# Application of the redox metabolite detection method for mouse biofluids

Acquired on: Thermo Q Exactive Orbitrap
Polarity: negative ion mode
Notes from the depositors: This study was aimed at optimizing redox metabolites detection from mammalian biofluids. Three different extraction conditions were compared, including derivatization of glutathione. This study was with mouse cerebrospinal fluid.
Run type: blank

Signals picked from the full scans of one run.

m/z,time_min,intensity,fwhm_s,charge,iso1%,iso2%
80.012,4.03,1.5e4,14,-,-,-
201.077,4.03,1.4e4,18,-,-,-
180.034,4.05,2.8e4,51,-,-,-
277.145,4.05,2.6e4,18,-,-,-
213.015,4.05,2.0e4,47,-,-,-
221.155,4.05,1.8e4,6,-,-,-
166.066,4.05,1.8e4,24,-,-,-
138.056,4.05,1.5e4,21,-,-,-
212.075,4.05,1.3e4,8,-,-,-
108.022,4.05,1.3e4,9,-,-,-
116.072,4.05,1.3e4,6,-,-,-
120.046,4.05,1.3e4,8,-,-,-
225.025,4.05,1.3e4,11,-,-,-
327.190,4.05,1.2e4,8,-,-,-
368.362,4.05,1.2e4,15,-,-,-
223.134,4.08,2.4e4,11,-,-,-
319.899,4.08,1.9e4,17,-,-,-
116.035,4.08,1.6e4,12,-,-,-
241.057,4.08,1.3e4,12,-,-,-
299.914,4.08,1.3e4,5,-,-,-
163.077,4.10,2.2e4,26,-,-,-
183.139,4.10,1.9e4,8,-,-,-
373.063,4.10,1.5e4,8,-,-,-
134.973,4.10,1.4e4,14,-,-,-
149.995,4.13,2.8e4,11,-,-,-
232.925,4.13,2.3e4,8,-,-,-
267.144,4.13,2.0e4,16,-,-,-
293.143,4.13,1.7e4,24,-,-,-
130.087,4.13,1.5e4,6,-,-,-
121.041,4.13,1.5e4,6,-,-,-
259.955,4.13,1.4e4,5,-,-,-
144.992,4.13,1.2e4,8,-,-,-
224.028,4.15,1.7e4,14,-,-,-
197.958,4.15,1.7e4,18,-,-,-
120.046,4.15,1.6e4,14,-,-,-
186.115,4.15,1.4e4,14,-,-,-
130.993,4.15,1.4e4,12,-,-,-
128.997,4.15,1.2e4,11,-,-,-
250.152,4.15,1.2e4,12,-,-,-
251.148,4.15,1.2e4,10,-,-,-
116.072,4.15,1.2e4,9,-,-,-
72.970,4.15,1.2e4,6,-,-,-
191.020,4.15,1.2e4,8,-,-,-
94.977,4.18,2.7e4,14,-,-,-
197.155,4.18,2.3e4,35,-,-,-
252.073,4.18,2.1e4,26,-,-,-
319.899,4.18,2.0e4,8,-,-,-
132.868,4.18,1.9e4,8,-,-,-
78.967,4.18,1.8e4,38,-,-,-
170.997,4.18,1.4e4,8,-,-,-
197.097,4.18,1.4e4,17,-,-,-
85.004,4.18,1.3e4,6,-,-,-
291.160,4.18,1.2e4,4,-,-,-
398.873,4.18,1.1e4,3,-,-,-
180.067,4.20,1.6e4,8,-,-,-
166.958,4.20,1.6e4,14,-,-,-
94.038,4.20,1.5e4,11,-,-,-
253.145,4.20,1.5e4,18,-,-,-
368.362,4.20,1.4e4,6,-,-,-
482.349,4.20,1.3e4,19,-,-,-
336.869,4.20,1.3e4,15,-,-,-
75.045,4.20,1.3e4,6,-,-,-
299.914,4.20,1.3e4,3,-,-,-
152.044,4.23,2.0e4,32,-,-,-
143.035,4.23,1.8e4,18,-,-,-
89.061,4.23,1.6e4,9,-,-,-
236.174,4.23,1.6e4,11,-,-,-
172.106,4.23,1.2e4,8,-,-,-
420.855,4.25,1.8e4,7,-,-,-
221.082,4.25,1.7e4,9,-,-,-
227.165,4.25,1.6e4,9,-,-,-
88.048,4.25,1.3e4,9,-,-,-
222.915,4.28,2.0e4,9,-,-,-
167.108,4.28,2.0e4,6,-,-,-
138.056,4.28,1.9e4,6,-,-,-
179.071,4.28,1.5e4,14,-,-,-
159.973,4.28,1.3e4,12,-,-,-
173.958,4.28,1.3e4,12,-,-,-
94.977,4.31,2.5e4,15,-,-,-
123.045,4.31,1.5e4,29,-,-,-
277.217,4.31,1.3e4,11,-,-,-
138.942,4.33,1.9e4,30,-,-,-
226.181,4.33,1.8e4,8,-,-,-
275.168,4.33,1.5e4,9,-,-,-
153.056,4.33,1.4e4,26,-,-,-
151.051,4.33,1.2e4,8,-,-,-
157.051,4.36,2.7e4,18,-,-,-
166.044,4.36,2.1e4,32,-,-,-
251.165,4.36,1.6e4,14,-,-,-
207.103,4.36,1.4e4,8,-,-,-
180.989,4.36,1.3e4,8,-,-,-
240.059,4.36,1.2e4,9,-,-,-
167.058,4.36,1.2e4,14,-,-,-
194.940,4.38,2.5e4,11,-,-,-
128.997,4.38,1.8e4,6,-,-,-
134.973,4.38,1.7e4,6,-,-,-
234.150,4.38,1.7e4,15,-,-,-
315.058,4.38,1.4e4,21,-,-,-
211.145,4.38,1.4e4,23,-,-,-
358.881,4.38,1.3e4,23,-,-,-
85.004,4.38,1.3e4,9,-,-,-
132.868,4.41,2.0e4,17,-,-,-
126.092,4.41,2.0e4,33,-,-,-
321.174,4.41,1.9e4,5,-,-,-
206.163,4.41,1.8e4,23,-,-,-
97.030,4.41,1.5e4,12,-,-,-
173.045,4.41,1.5e4,9,-,-,-
197.097,4.41,1.3e4,18,-,-,-
137.097,4.41,1.2e4,6,-,-,-
253.145,4.41,1.2e4,8,-,-,-
166.015,4.41,1.2e4,11,-,-,-
191.129,4.43,2.4e4,14,-,-,-
236.174,4.43,2.1e4,8,-,-,-
89.061,4.43,1.5e4,8,-,-,-
299.149,4.43,1.3e4,12,-,-,-
236.079,4.46,1.7e4,5,-,-,-
197.082,4.46,1.5e4,39,-,-,-
74.025,4.46,1.5e4,9,-,-,-
241.181,4.46,1.4e4,12,-,-,-
94.030,4.46,1.3e4,17,-,-,-
235.134,4.46,1.2e4,5,-,-,-
188.093,4.46,1.1e4,6,-,-,-
212.075,4.48,2.0e4,17,-,-,-
251.202,4.48,1.6e4,9,-,-,-
221.155,4.48,1.6e4,12,-,-,-
186.115,4.48,1.4e4,11,-,-,-
242.176,4.48,1.4e4,5,-,-,-
464.991,4.48,1.3e4,8,-,-,-
420.855,4.48,1.3e4,21,-,-,-
121.066,4.48,1.2e4,15,-,-,-
262.907,4.48,1.2e4,5,-,-,-
135.082,4.48,1.2e4,6,-,-,-
431.031,4.48,1.2e4,8,-,-,-
78.967,4.51,2.0e4,11,-,-,-
251.096,4.51,1.8e4,5,-,-,-
295.207,4.51,1.8e4,6,-,-,-
327.190,4.51,1.6e4,24,-,-,-
460.848,4.51,1.4e4,15,-,-,-
130.087,4.51,1.4e4,11,-,-,-
285.271,4.51,1.3e4,5,-,-,-
149.061,4.53,2.7e4,71,-,-,-
232.925,4.53,2.5e4,6,-,-,-
94.038,4.53,2.2e4,14,-,-,-
167.108,4.53,1.8e4,15,-,-,-
197.118,4.53,1.6e4,6,-,-,-
123.009,4.53,1.6e4,29,-,-,-
421.227,4.53,1.5e4,6,-,-,-
240.059,4.53,1.3e4,12,-,-,-
315.291,4.53,1.3e4,6,-,-,-
233.191,4.56,2.4e4,3,-,-,-
173.958,4.56,1.8e4,11,-,-,-
149.995,4.56,1.7e4,9,-,-,-
197.958,4.58,2.1e4,27,-,-,-
121.041,4.58,2.0e4,15,-,-,-
183.139,4.58,2.0e4,33,-,-,-
127.004,4.58,1.6e4,14,-,-,-
224.028,4.58,1.4e4,5,-,-,-
132.929,4.61,2.4e4,45,-,-,-
225.025,4.61,1.6e4,10,-,-,-
236.078,4.61,1.5e4,5,-,-,-
130.051,4.61,1.4e4,8,-,-,-
125.024,4.61,1.3e4,12,-,-,-
134.047,4.63,2.7e4,26,-,-,-
116.035,4.63,1.9e4,6,-,-,-
341.196,4.66,2.1e4,6,-,-,-
397.227,4.66,2.1e4,8,-,-,-
130.993,4.66,1.6e4,18,-,-,-
201.113,4.66,1.5e4,8,-,-,-
295.138,4.66,1.3e4,14,-,-,-
90.028,4.66,1.2e4,9,-,-,-
299.914,4.66,1.2e4,16,-,-,-
153.992,4.66,1.2e4,9,-,-,-
294.135,4.68,2.6e4,15,-,-,-
89.043,4.68,1.8e4,17,-,-,-
192.103,4.68,1.8e4,9,-,-,-
239.129,4.68,1.7e4,28,-,-,-
121.066,4.68,1.5e4,15,-,-,-
236.979,4.68,1.3e4,8,-,-,-
173.046,4.68,1.2e4,6,-,-,-
206.047,4.68,1.2e4,18,-,-,-
173.118,4.71,2.0e4,15,-,-,-
116.072,4.71,1.3e4,11,-,-,-
421.227,4.71,1.2e4,12,-,-,-
197.097,4.73,1.5e4,11,-,-,-
162.982,4.73,1.2e4,6,-,-,-
84.991,4.73,1.2e4,14,-,-,-
271.228,4.73,1.2e4,11,-,-,-
465.304,4.76,2.3e4,11,-,-,-
211.145,4.76,2.0e4,14,-,-,-
86.025,4.76,1.7e4,32,-,-,-
293.143,4.76,1.6e4,12,-,-,-
295.228,4.76,1.4e4,6,-,-,-
197.166,4.76,1.3e4,6,-,-,-
197.118,4.76,1.2e4,8,-,-,-
159.973,4.76,1.1e4,9,-,-,-
168.050,4.76,1.1e4,6,-,-,-
139.077,4.78,2.0e4,15,-,-,-
116.035,4.78,1.9e4,44,-,-,-
212.075,4.78,1.5e4,9,-,-,-
109.029,4.78,1.4e4,9,-,-,-
